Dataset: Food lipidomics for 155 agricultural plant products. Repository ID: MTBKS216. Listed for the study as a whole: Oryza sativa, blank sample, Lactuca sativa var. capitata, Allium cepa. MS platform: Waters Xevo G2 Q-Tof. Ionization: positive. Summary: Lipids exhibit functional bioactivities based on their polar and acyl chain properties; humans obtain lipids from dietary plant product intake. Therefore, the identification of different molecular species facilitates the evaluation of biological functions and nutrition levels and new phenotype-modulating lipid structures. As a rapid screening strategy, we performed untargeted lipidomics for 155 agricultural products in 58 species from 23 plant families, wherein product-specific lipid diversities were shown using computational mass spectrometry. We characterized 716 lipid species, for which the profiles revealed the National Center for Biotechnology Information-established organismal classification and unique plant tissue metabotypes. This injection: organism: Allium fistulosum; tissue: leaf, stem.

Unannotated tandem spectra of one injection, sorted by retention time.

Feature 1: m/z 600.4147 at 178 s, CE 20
strong (>30%): 440.303 274.191 247.169 221.158 187.143 181.124 174.141 173.108 171.119 165.093 163.112 159.110 145.099 131.083

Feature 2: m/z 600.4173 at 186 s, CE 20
strong (>30%): 221.154 165.094 159.119
medium (5-30%): 222.159 197.123 197.090 189.128 173.110 171.117 147.082 145.106 133.098 121.099 119.082

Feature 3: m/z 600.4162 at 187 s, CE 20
strong (>30%): 221.155 165.092 159.119
medium (5-30%): 520.358 300.189 221.131 203.139 195.117 173.137 171.119 157.108 157.099 119.085 109.101

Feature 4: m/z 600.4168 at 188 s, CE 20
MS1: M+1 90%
strong (>30%): 328.209 299.202 247.175 221.153
medium (5-30%): 440.284 392.268 352.231 253.188 222.139 165.094 157.107 151.072 122.110 120.097

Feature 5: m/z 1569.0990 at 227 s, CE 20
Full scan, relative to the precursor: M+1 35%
strong (>30%): 793.566 792.560 614.487 613.482 335.256
medium (5-30%): 794.567 615.489 596.480 595.471 337.280 337.266 336.261 333.242
weak (<5%): 259.207

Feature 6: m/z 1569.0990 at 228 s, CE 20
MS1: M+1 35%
strong (>30%): 793.569 792.563 614.487 613.481 335.258
medium (5-30%): 794.574 615.505 615.481 596.468 595.475 337.275 336.260 333.243 259.206

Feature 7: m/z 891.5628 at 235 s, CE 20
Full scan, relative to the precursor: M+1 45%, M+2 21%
strong (>30%): 614.250 613.263 582.245 581.241
medium (5-30%): 614.276 613.297 583.245 568.254 563.229 554.252 553.248
weak (<5%): 615.256 535.246 212.015

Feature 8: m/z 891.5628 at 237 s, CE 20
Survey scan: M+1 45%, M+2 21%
strong (>30%): 614.266 613.267 581.233
medium (5-30%): 615.262 612.258 583.244 582.261 582.236 554.267 553.246 553.225 539.199 508.184 327.138

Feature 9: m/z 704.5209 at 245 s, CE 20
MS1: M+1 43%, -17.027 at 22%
strong (>30%): 575.502
medium (5-30%): 577.497 576.516 576.491 239.237
weak (<5%): 689.386 577.524 313.277 169.020 147.114 136.127 123.114 121.099 109.104

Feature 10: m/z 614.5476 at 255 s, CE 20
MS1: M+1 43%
strong (>30%): 614.547 138.093 121.065
weak (<5%): 459.451 431.445 227.164 147.115 146.106 139.105 139.094 122.074 122.067 111.118 107.087

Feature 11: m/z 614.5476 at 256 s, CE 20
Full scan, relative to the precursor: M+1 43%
strong (>30%): 614.549 138.092 121.065
medium (5-30%): 139.095 122.075 122.066
weak (<5%): 337.274 331.978 139.111 137.139 125.134 123.124 121.102 111.116

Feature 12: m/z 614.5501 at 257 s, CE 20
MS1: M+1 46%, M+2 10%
strong (>30%): 614.551 138.091 121.065
medium (5-30%): 262.232 139.097 122.070
weak (<5%): 508.761 335.264 189.165 161.128 123.119 123.112 121.101 109.104
